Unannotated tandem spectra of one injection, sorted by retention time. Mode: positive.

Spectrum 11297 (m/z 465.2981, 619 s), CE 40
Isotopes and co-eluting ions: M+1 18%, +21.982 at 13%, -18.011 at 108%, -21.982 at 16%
465.299 : 999 / 447.283 : 220 / 300.947 : 47 / 433.303 : 39 / 90.977 : 33 / 448.287 : 21 / 329.239 : 19 / 64.978 : 17 / 436.485 : 17 / 235.055 : 16 / 451.176 : 15

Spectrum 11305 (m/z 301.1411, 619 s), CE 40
301.143 : 999 / 215.622 : 44

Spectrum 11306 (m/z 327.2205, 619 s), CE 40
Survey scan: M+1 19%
313.205 : 999 / 56.966 : 206 / 295.195 : 191 / 314.208 : 102 / 327.220 : 93 / 71.953 : 38 / 296.198 : 21 / 216.265 : 21

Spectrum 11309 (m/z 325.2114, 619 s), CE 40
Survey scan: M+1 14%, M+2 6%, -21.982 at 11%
325.211 : 999 / 300.983 : 16 / 311.189 : 13 / 300.941 : 12 / 293.178 : 9 / 62.061 : 8 / 176.107 : 8 / 56.965 : 7 / 311.227 : 7 / 69.070 : 7 / 95.085 : 7 / 109.101 : 7 / 62.982 : 7 / 216.077 : 6

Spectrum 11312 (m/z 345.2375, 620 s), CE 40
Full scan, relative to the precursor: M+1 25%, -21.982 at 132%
345.240 : 999 / 214.066 : 57 / 313.206 : 40 / 62.982 : 37 / 56.965 : 30 / 335.247 : 27 / 214.040 : 21 / 300.949 : 15 / 317.238 : 13 / 295.195 : 12 / 299.188 : 11 / 331.216 : 10 / 110.975 : 9 / 174.990 : 8

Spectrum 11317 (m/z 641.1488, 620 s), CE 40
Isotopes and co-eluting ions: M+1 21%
301.211 : 999 / 90.977 : 802 / 437.186 : 737 / 226.952 : 238 / 300.950 : 207 / 369.200 : 144 / 158.964 : 130 / 573.416 : 104 / 438.188 : 55 / 301.251 : 38 / 98.993 : 28

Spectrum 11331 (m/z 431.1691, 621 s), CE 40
90.977 : 999 / 226.952 : 361 / 431.169 : 241 / 301.211 : 212 / 158.964 : 159 / 213.818 : 76 / 363.182 : 26 / 302.216 : 23

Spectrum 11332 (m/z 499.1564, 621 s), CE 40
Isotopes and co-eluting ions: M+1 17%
431.169 : 999 / 90.977 : 979 / 226.952 : 275 / 499.152 : 264 / 301.211 : 259 / 158.964 : 122 / 213.771 : 98 / 213.797 : 55 / 432.172 : 44 / 220.936 : 36 / 300.978 : 30 / 104.107 : 22

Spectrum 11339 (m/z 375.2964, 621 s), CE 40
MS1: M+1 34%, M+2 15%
333.248 : 999 / 315.238 : 578 / 334.251 : 178 / 347.264 : 125 / 316.241 : 99 / 297.228 : 90 / 329.253 : 88 / 279.217 : 83 / 329.179 : 64 / 77.009 : 47 / 295.212 : 42 / 58.999 : 35 / 347.190 : 33 / 214.917 : 23

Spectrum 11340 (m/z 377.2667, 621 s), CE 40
377.265 : 999 / 335.248 : 707 / 317.237 : 408 / 299.227 : 89 / 349.262 : 83 / 215.172 : 80 / 349.188 : 78 / 331.178 : 69 / 336.252 : 53 / 331.251 : 52 / 215.147 : 51 / 174.990 : 51 / 189.006 : 50 / 281.218 : 48

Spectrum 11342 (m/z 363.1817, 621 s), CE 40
90.977 : 999 / 317.198 : 522 / 158.964 : 484 / 226.952 : 382 / 363.180 : 243 / 335.208 : 171 / 60.958 : 103 / 215.096 : 101 / 299.187 : 96 / 300.964 : 94 / 81.070 : 58 / 331.213 : 47 / 318.201 : 36 / 300.928 : 31

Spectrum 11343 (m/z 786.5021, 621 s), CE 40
184.073 : 999 / 86.097 : 185 / 125.000 : 151 / 60.082 : 32

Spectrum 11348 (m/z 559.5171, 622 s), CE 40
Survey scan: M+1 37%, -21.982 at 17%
559.517 : 999 / 300.971 : 11

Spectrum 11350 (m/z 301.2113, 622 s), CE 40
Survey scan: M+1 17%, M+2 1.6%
301.211 : 999 / 215.045 : 25 / 215.021 : 17

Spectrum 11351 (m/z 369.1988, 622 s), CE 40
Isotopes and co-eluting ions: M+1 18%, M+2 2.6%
301.211 : 999 / 90.977 : 174 / 302.215 : 77

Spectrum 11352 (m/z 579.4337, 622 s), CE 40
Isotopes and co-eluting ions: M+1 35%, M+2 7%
301.211 : 999 / 579.435 : 86 / 302.215 : 41

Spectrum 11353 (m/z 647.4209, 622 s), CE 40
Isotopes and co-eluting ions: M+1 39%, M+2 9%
301.211 : 999 / 579.434 : 218 / 369.199 : 89 / 90.977 : 72 / 302.215 : 60 / 580.437 : 36

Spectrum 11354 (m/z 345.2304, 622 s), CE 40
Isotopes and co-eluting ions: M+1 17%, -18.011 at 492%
313.206 : 999 / 335.248 : 524 / 300.966 : 517 / 331.216 : 339 / 317.240 : 270 / 174.992 : 191 / 56.966 : 189 / 295.197 : 185 / 62.982 : 145 / 314.209 : 129 / 143.000 : 117 / 189.007 : 117 / 313.166 : 103 / 131.001 : 100

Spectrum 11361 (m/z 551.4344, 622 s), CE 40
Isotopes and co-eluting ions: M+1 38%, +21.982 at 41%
313.205 : 999 / 331.216 : 328 / 295.195 : 217 / 56.966 : 155 / 327.221 : 83 / 57.071 : 56 / 71.086 : 33 / 95.086 : 31 / 345.230 : 29 / 314.209 : 27 / 71.953 : 25 / 336.220 : 22

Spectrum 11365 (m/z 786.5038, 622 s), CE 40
184.073 : 999 / 86.097 : 215 / 125.000 : 179 / 60.082 : 38 / 98.985 : 20

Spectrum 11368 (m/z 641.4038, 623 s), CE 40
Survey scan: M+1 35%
641.405 : 999 / 301.211 : 666 / 90.977 : 519 / 437.187 : 158 / 573.417 : 103 / 226.952 : 62 / 438.190 : 40 / 158.964 : 39 / 302.215 : 32 / 369.200 : 31 / 300.937 : 27 / 300.981 : 24 / 363.253 : 18 / 388.149 : 17

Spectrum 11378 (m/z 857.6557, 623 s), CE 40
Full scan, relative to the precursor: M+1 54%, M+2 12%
301.212 : 999 / 579.434 : 444 / 857.655 : 225 / 300.964 : 59 / 302.215 : 29 / 580.440 : 25

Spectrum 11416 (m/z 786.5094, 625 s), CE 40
184.073 : 999 / 86.097 : 193 / 125.000 : 168 / 60.082 : 34 / 213.766 : 32 / 98.985 : 21

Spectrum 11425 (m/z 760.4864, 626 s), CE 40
184.073 : 999 / 437.203 : 480 / 760.479 : 331 / 86.097 : 205 / 124.938 : 195 / 125.000 : 180 / 142.948 : 45 / 60.081 : 36 / 185.077 : 23 / 438.208 : 22 / 98.984 : 21

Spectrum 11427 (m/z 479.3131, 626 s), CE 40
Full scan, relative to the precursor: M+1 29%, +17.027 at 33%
479.312 : 999 / 447.284 : 166 / 213.939 : 27 / 188.045 : 17 / 300.973 : 16 / 448.288 : 9 / 206.055 : 9 / 213.976 : 8 / 435.262 : 8 / 338.166 : 8 / 213.903 : 7 / 351.174 : 7 / 95.086 : 6 / 300.935 : 6

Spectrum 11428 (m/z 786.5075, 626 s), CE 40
184.073 : 999 / 86.097 : 207 / 125.000 : 174 / 60.082 : 34

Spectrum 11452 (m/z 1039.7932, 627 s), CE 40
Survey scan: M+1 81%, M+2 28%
447.288 : 999 / 300.963 : 419 / 437.204 : 189 / 761.489 : 149 / 709.944 : 83 / 188.046 : 74 / 760.483 : 68 / 448.290 : 68 / 438.209 : 63 / 766.607 : 60 / 865.795 : 55 / 525.486 : 53 / 711.265 : 50 / 144.174 : 45

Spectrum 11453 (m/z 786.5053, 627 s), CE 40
184.073 : 999 / 86.097 : 205 / 125.000 : 169 / 60.082 : 34

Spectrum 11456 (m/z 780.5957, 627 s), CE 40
184.073 : 999 / 86.097 : 266 / 125.000 : 196 / 146.982 : 83 / 721.476 : 39 / 60.081 : 36 / 597.485 : 32 / 71.074 : 27 / 185.077 : 22 / 98.984 : 20

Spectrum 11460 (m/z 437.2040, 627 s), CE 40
437.202 : 999 / 301.211 : 388 / 90.977 : 157 / 369.199 : 71 / 124.938 : 64 / 302.215 : 37 / 158.964 : 18 / 180.964 : 9 / 300.963 : 9

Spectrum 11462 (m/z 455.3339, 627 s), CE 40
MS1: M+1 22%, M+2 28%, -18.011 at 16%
455.335 : 999 / 214.226 : 45 / 214.253 : 20 / 437.206 : 18 / 300.975 : 16 / 136.932 : 9 / 154.941 : 9 / 353.236 : 7 / 301.213 : 7 / 124.938 : 7 / 81.071 : 6 / 210.967 : 6 / 172.952 : 5

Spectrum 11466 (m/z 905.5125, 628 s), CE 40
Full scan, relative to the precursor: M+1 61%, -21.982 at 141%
286.990 : 999 / 905.509 : 434 / 215.031 : 144 / 124.938 : 57 / 268.980 : 55 / 463.219 : 48 / 461.203 : 47 / 305.001 : 28 / 300.978 : 27 / 142.948 : 26 / 300.943 : 22

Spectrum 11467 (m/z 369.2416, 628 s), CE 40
301.212 : 999 / 167.070 : 246 / 369.246 : 224 / 90.977 : 168 / 302.215 : 94 / 341.256 : 79 / 203.180 : 66 / 84.960 : 66 / 147.117 : 53 / 207.102 : 47 / 81.070 : 41 / 107.086 : 38 / 95.086 : 38 / 93.071 : 38

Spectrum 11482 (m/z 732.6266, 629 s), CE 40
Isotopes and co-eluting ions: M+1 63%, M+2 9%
184.073 : 999 / 306.277 : 254 / 86.097 : 220 / 449.339 : 185 / 125.000 : 162 / 300.973 : 32 / 60.081 : 28 / 185.077 : 28 / 450.341 : 27

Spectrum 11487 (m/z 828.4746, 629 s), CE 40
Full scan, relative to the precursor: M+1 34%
437.203 : 999 / 760.488 : 701 / 184.074 : 404 / 124.938 : 314 / 300.982 : 160 / 86.097 : 120 / 300.940 : 106 / 761.488 : 93 / 710.326 : 86 / 142.949 : 65 / 438.207 : 55 / 461.201 : 47 / 620.434 : 43 / 134.069 : 41

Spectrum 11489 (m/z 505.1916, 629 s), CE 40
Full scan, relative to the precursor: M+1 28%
437.204 : 999 / 301.211 : 61 / 90.977 : 58 / 124.937 : 51 / 438.207 : 46 / 213.758 : 36 / 369.199 : 35 / 213.796 : 22 / 86.097 : 22

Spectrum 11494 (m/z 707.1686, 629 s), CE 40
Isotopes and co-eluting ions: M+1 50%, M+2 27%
707.168 : 999 / 184.074 : 138 / 300.948 : 80 / 300.991 : 42 / 86.097 : 32 / 125.000 : 23 / 98.920 : 21 / 574.106 : 20

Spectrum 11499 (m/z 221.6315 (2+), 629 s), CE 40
90.977 : 999 / 58.066 : 289 / 203.107 : 215 / 167.071 : 118 / 138.091 : 97 / 175.112 : 96 / 157.101 : 72 / 216.515 : 71 / 151.075 : 69 / 55.055 : 60 / 179.071 : 58 / 96.081 : 58 / 137.060 : 55 / 179.106 : 49

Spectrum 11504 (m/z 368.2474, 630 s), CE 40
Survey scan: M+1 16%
368.247 : 999 / 340.252 : 864 / 84.960 : 718 / 322.241 : 122 / 341.256 : 102 / 358.263 : 99 / 56.966 : 85 / 301.212 : 81 / 338.236 : 80 / 336.221 : 49 / 102.971 : 42 / 214.978 : 32 / 320.227 : 30 / 318.212 : 29

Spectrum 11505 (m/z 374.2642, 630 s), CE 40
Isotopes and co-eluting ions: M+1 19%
90.977 : 999 / 306.277 : 112 / 215.243 : 83 / 333.248 : 39 / 123.044 : 32 / 360.028 : 32 / 81.070 : 27 / 315.238 : 24 / 73.047 : 24

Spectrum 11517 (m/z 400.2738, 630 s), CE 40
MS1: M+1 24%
368.247 : 999 / 340.252 : 791 / 84.960 : 579 / 322.242 : 133 / 369.250 : 103 / 341.256 : 89 / 386.258 : 86 / 358.263 : 79 / 56.966 : 65 / 338.237 : 62 / 102.971 : 34 / 320.226 : 29 / 336.221 : 28 / 354.267 : 23

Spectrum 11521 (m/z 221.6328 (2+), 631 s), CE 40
90.977 : 999 / 58.066 : 326 / 203.107 : 139 / 138.091 : 100 / 96.081 : 82 / 300.955 : 65 / 167.070 : 64 / 175.112 : 56 / 179.071 : 45 / 137.060 : 45 / 157.101 : 42 / 179.106 : 39 / 162.128 : 37 / 55.055 : 33

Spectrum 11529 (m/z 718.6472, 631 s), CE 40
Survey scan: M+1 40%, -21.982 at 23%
306.277 : 999 / 435.360 : 599 / 300.964 : 379 / 307.282 : 161 / 184.074 : 121 / 710.275 : 114 / 453.369 : 59 / 67.055 : 54 / 436.362 : 53 / 284.039 : 48 / 199.073 : 48 / 308.288 : 46 / 173.212 : 41 / 95.085 : 40

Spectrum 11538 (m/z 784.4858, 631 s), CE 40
184.073 : 999 / 86.097 : 213 / 125.000 : 179 / 124.938 : 73 / 185.077 : 39 / 60.082 : 38 / 142.948 : 26 / 71.074 : 22 / 98.985 : 21

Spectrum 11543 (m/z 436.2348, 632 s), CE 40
306.277 : 999 / 124.938 : 994 / 301.212 : 517 / 90.977 : 205 / 300.966 : 171 / 405.278 : 160 / 180.964 : 145 / 307.280 : 112 / 369.201 : 78 / 198.975 : 73 / 152.947 : 62 / 64.978 : 59 / 170.959 : 42 / 142.949 : 30

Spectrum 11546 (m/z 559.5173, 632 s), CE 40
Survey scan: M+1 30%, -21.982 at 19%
559.517 : 999 / 300.965 : 20

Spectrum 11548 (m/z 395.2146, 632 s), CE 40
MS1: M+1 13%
327.227 : 999 / 328.230 : 100 / 90.977 : 96 / 300.961 : 22

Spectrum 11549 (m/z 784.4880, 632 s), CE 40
184.073 : 999 / 86.097 : 198 / 125.000 : 174 / 124.938 : 80 / 185.077 : 42 / 60.082 : 38 / 142.948 : 28 / 214.038 : 26

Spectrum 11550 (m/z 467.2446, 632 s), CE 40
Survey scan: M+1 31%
467.244 : 999 / 435.359 : 902 / 453.370 : 55 / 300.973 : 36 / 262.923 : 25 / 51.914 : 24 / 64.978 : 23 / 57.071 : 21 / 407.283 : 21 / 109.101 : 19 / 51.917 : 18

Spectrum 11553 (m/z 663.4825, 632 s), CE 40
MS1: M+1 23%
663.477 : 999 / 327.078 : 62 / 607.391 : 46 / 439.204 : 43 / 551.326 : 40 / 57.071 : 39 / 383.141 : 36 / 351.214 : 36 / 300.948 : 33 / 495.268 : 27 / 136.061 : 12 / 397.283 : 12 / 465.235 : 10 / 404.493 : 10

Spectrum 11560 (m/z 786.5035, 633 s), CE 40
184.073 : 999 / 86.097 : 206 / 125.000 : 161 / 60.082 : 30 / 71.074 : 20

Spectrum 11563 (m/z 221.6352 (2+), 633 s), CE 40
90.977 : 999 / 58.066 : 364 / 138.091 : 95 / 96.081 : 78 / 300.963 : 75 / 203.107 : 42 / 162.128 : 38 / 167.071 : 25 / 62.530 : 24 / 95.086 : 22 / 91.980 : 21 / 148.076 : 21

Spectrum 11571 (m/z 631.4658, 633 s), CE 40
327.227 : 999 / 328.230 : 37 / 375.249 : 33 / 300.977 : 27

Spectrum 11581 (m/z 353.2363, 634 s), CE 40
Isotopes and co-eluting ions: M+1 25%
339.221 : 999 / 321.210 : 703 / 56.965 : 166 / 340.223 : 110 / 322.214 : 71 / 110.976 : 37 / 71.952 : 31 / 214.064 : 30 / 56.968 : 23 / 128.986 : 22

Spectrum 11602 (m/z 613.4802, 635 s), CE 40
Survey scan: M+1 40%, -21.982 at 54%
613.481 : 999 / 68.161 : 24 / 68.166 : 20 / 215.644 : 18 / 300.953 : 17 / 215.623 : 16

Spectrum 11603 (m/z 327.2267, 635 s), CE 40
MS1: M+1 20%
327.227 : 999 / 216.039 : 16 / 216.016 : 9

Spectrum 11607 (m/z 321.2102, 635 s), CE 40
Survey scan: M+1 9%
321.210 : 999 / 56.964 : 194 / 56.967 : 172 / 110.973 : 85 / 71.951 : 61 / 128.983 : 51 / 214.173 : 40 / 97.966 : 32 / 71.956 : 31 / 142.999 : 24 / 72.958 : 23 / 214.199 : 22 / 171.033 : 20 / 84.958 : 16

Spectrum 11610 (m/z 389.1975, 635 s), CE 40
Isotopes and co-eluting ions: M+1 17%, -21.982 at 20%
389.197 : 999 / 214.774 : 72 / 357.067 : 36 / 343.214 : 28 / 300.944 : 25 / 214.812 : 20 / 325.203 : 19 / 91.058 : 18 / 73.047 : 17 / 214.846 : 17 / 184.889 : 16 / 160.872 : 13 / 50.004 : 12 / 155.005 : 12

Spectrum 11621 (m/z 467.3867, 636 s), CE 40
435.360 : 999 / 436.364 : 68 / 453.371 : 48

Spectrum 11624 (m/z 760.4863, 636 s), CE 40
184.073 : 999 / 437.204 : 488 / 760.480 : 293 / 86.097 : 205 / 124.938 : 187 / 125.000 : 182 / 142.948 : 43 / 60.082 : 39 / 185.077 : 28 / 98.985 : 21

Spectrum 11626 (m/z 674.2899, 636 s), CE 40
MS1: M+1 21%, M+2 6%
674.290 : 999 / 217.084 : 356 / 300.949 : 83 / 184.075 : 64 / 64.978 : 62 / 300.983 : 61 / 81.071 : 59 / 187.820 : 44 / 304.058 : 42 / 122.122 : 40 / 327.227 : 38 / 172.194 : 37 / 133.035 : 36

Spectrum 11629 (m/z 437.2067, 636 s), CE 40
124.938 : 999 / 64.978 : 667 / 301.211 : 433 / 300.957 : 253 / 405.275 : 204 / 90.977 : 174 / 180.965 : 103

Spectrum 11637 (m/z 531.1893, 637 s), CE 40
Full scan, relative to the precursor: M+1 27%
327.227 : 999 / 463.201 : 371 / 90.977 : 337 / 395.215 : 304 / 300.973 : 99 / 158.964 : 58 / 226.952 : 51 / 328.231 : 39 / 93.070 : 33 / 59.041 : 33 / 67.055 : 32 / 59.044 : 28 / 79.055 : 23 / 81.070 : 22

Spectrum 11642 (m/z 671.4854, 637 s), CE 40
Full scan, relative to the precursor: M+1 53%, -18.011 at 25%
671.480 : 999 / 335.181 : 31 / 81.070 : 28 / 319.224 : 26 / 300.971 : 25 / 62.982 : 18 / 67.055 : 18 / 104.107 : 17 / 95.085 : 16 / 375.251 : 14 / 91.054 : 12 / 79.055 : 11 / 86.096 : 10 / 356.310 : 9

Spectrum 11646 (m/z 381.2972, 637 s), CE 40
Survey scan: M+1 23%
381.298 : 999 / 300.952 : 20

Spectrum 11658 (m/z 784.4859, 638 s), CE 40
184.073 : 999 / 86.097 : 200 / 125.000 : 176 / 124.938 : 128 / 185.077 : 48 / 142.948 : 46 / 60.081 : 34 / 461.204 : 27 / 216.071 : 22 / 186.078 : 21

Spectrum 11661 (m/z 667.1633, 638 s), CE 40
463.202 : 999 / 327.226 : 898 / 90.977 : 606 / 300.972 : 370 / 226.951 : 335 / 395.213 : 219 / 158.964 : 160 / 354.232 : 104 / 353.230 : 87 / 67.055 : 69 / 464.206 : 63 / 74.057 : 59 / 74.053 : 50 / 59.013 : 48

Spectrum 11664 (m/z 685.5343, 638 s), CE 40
327.227 : 999 / 300.959 : 139 / 328.229 : 63 / 381.297 : 41 / 543.042 : 26 / 52.036 : 25

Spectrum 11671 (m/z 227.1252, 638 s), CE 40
90.977 : 999 / 158.964 : 184 / 227.122 : 45

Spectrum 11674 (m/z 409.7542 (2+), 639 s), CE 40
317.179 : 999 / 319.194 : 685 / 86.097 : 533 / 502.329 : 516 / 337.205 : 510 / 500.314 : 482 / 163.016 : 206 / 335.190 : 204 / 125.000 : 155 / 214.260 : 153 / 318.183 : 150 / 81.070 : 143 / 503.332 : 137 / 378.285 : 130

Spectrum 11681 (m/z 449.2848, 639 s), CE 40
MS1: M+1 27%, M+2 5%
381.297 : 999 / 90.977 : 586 / 214.210 : 113 / 382.302 : 82 / 300.965 : 38 / 403.280 : 28 / 189.053 : 28 / 214.185 : 25

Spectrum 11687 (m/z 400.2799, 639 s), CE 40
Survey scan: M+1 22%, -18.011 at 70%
90.977 : 999 / 332.293 : 587 / 368.246 : 52 / 333.294 : 49 / 84.960 : 31 / 332.339 : 23 / 341.253 : 21

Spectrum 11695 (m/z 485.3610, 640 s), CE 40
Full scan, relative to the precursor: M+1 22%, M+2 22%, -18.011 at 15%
485.361 : 999 / 300.964 : 35 / 53.927 : 23 / 53.930 : 19 / 453.298 : 16 / 219.063 : 10 / 90.977 : 7 / 302.948 : 6

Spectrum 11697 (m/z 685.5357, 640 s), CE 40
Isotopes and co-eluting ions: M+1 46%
327.227 : 999 / 300.964 : 176 / 328.229 : 73 / 327.183 : 52 / 381.296 : 43 / 595.212 : 33 / 437.381 : 29 / 629.205 : 25 / 327.684 : 25

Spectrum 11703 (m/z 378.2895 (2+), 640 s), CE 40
378.289 : 999 / 341.236 : 241 / 112.028 : 180 / 131.002 : 149 / 149.012 : 142 / 57.071 : 133 / 245.159 : 111 / 323.226 : 111 / 223.049 : 102 / 71.086 : 86 / 350.290 : 63 / 85.102 : 61 / 368.302 : 50 / 56.966 : 47

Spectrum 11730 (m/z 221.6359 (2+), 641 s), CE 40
90.977 : 999 / 58.066 : 423 / 138.091 : 131 / 96.081 : 98 / 81.070 : 91 / 300.954 : 83 / 95.086 : 76 / 162.128 : 48 / 109.101 : 41 / 67.055 : 41 / 62.526 : 27 / 160.076 : 24 / 74.061 : 24 / 57.071 : 24

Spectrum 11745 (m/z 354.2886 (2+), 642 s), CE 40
341.236 : 999 / 354.286 : 466 / 323.226 : 277 / 149.012 : 254 / 131.002 : 240 / 366.268 : 222 / 359.247 : 193 / 56.967 : 176 / 57.072 : 153 / 220.656 : 144 / 71.087 : 94 / 310.310 : 91 / 73.048 : 79 / 95.087 : 74

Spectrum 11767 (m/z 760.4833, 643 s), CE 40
184.073 : 999 / 437.204 : 247 / 86.097 : 204 / 125.000 : 163 / 760.473 : 143 / 124.938 : 99 / 60.081 : 35 / 185.077 : 30 / 142.948 : 22 / 98.984 : 20

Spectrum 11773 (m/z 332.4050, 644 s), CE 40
215.922 : 999 / 300.971 : 759 / 215.902 : 719 / 215.942 : 699

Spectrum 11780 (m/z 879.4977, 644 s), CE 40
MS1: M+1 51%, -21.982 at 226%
286.990 : 999 / 879.498 : 360 / 124.938 : 63 / 268.980 : 56 / 461.203 : 49 / 305.001 : 41 / 437.204 : 28 / 142.948 : 27 / 300.950 : 26

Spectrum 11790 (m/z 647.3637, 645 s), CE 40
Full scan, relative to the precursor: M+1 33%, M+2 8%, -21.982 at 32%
647.363 : 999 / 300.969 : 27 / 71.926 : 27 / 71.931 : 22

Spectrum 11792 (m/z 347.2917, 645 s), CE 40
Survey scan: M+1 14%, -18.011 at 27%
347.292 : 999 / 300.971 : 22 / 80.948 : 10 / 300.933 : 10 / 185.045 : 9 / 170.021 : 8 / 123.044 : 6 / 96.984 : 6 / 109.991 : 6 / 56.966 : 5 / 215.254 : 5

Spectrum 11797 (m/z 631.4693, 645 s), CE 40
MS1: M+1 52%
300.973 : 999 / 81.070 : 826 / 67.055 : 662 / 95.086 : 585 / 337.206 : 561 / 71.086 : 532 / 319.192 : 532 / 79.055 : 511 / 69.071 : 461 / 476.944 : 362 / 561.709 : 338 / 99.051 : 336 / 197.043 : 334 / 282.221 : 330

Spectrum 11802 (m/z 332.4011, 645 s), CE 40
300.977 : 999 / 300.941 : 498 / 72.991 : 352 / 79.006 : 325

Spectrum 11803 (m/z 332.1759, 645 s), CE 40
300.955 : 999 / 255.155 : 325 / 182.007 : 299 / 112.054 : 298 / 64.081 : 265

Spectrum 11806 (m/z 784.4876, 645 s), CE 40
184.073 : 999 / 86.097 : 212 / 125.000 : 166 / 124.938 : 79 / 185.077 : 46 / 60.081 : 35 / 142.948 : 27 / 98.985 : 22 / 71.074 : 21

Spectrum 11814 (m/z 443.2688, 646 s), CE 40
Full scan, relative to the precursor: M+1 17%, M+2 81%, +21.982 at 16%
341.236 : 999 / 323.226 : 289 / 443.267 : 244 / 359.247 : 209 / 56.966 : 188 / 397.262 : 171 / 355.252 : 66 / 342.239 : 57 / 131.002 : 43 / 112.991 : 37 / 300.959 : 29 / 364.252 : 24 / 71.953 : 24 / 149.012 : 21

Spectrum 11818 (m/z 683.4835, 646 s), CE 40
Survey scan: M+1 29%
615.497 : 999 / 300.967 : 703 / 616.501 : 98 / 125.041 : 85

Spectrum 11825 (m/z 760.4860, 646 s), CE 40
184.073 : 999 / 437.204 : 222 / 86.097 : 200 / 125.000 : 168 / 124.938 : 90 / 60.082 : 35 / 185.077 : 29 / 142.948 : 22 / 98.985 : 20 / 71.074 : 20

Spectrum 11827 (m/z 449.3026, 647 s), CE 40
381.297 : 999 / 90.977 : 615 / 405.313 : 136 / 382.300 : 92 / 300.973 : 78 / 403.274 : 31 / 145.062 : 30 / 337.213 : 27 / 381.377 : 24

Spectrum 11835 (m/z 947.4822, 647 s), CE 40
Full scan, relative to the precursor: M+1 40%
286.990 : 999 / 879.497 : 707 / 308.973 : 70 / 461.204 : 68 / 124.938 : 66 / 268.981 : 65 / 880.494 : 56 / 305.000 : 54 / 164.930 : 52 / 95.086 : 48 / 859.608 : 46 / 300.946 : 45 / 300.985 : 45 / 81.070 : 37

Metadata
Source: Triticum aestivum
Acquired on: Thermo Q Exactive HF-X Orbitrap
Strain: Zhoumai 22
Extract: 80% methanol
Method: positive polarity, C18
Material: grain
This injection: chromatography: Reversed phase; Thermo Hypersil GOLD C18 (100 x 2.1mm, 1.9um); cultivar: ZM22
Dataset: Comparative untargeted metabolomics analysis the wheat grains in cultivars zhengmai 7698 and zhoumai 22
